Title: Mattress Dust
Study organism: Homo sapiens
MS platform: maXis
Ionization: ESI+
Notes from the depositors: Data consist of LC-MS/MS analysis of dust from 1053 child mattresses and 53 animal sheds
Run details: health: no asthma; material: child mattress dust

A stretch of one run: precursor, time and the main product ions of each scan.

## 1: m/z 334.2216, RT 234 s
125.096:0.055
197.118:0.037
199.132:0.032
215.128:1.000
216.130:0.123
334.224:0.101

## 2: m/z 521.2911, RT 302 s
233.064:0.060
521.292:1.000

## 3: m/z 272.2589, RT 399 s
104.070:0.129
272.258:1.000

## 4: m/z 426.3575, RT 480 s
95.086:0.044
107.084:0.037
109.102:0.035
133.100:0.035
307.262:1.000
308.267:0.226
309.271:0.036
426.356:0.229

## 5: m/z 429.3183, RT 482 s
307.263:0.179
308.264:0.170
429.318:1.000

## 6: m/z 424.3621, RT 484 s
95.084:0.043
307.262:0.440
308.268:0.072
322.310:1.000
323.313:0.242
324.317:0.046

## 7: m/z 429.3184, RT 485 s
109.101:0.047
307.261:0.180
308.268:0.151
427.346:0.057
429.317:1.000

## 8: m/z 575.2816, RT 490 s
149.020:0.041
455.336:0.117
575.281:1.000

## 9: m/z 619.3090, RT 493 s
499.359:0.111
500.364:0.028
540.348:0.031
619.309:1.000

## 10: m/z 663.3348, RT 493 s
543.386:0.040
544.384:0.019
561.397:0.019
663.336:1.000

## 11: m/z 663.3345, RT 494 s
543.384:0.033
562.401:0.029
663.334:1.000

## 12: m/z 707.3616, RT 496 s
587.411:0.042
605.406:0.043
606.430:0.061
607.416:0.075
608.412:0.061
707.360:1.000
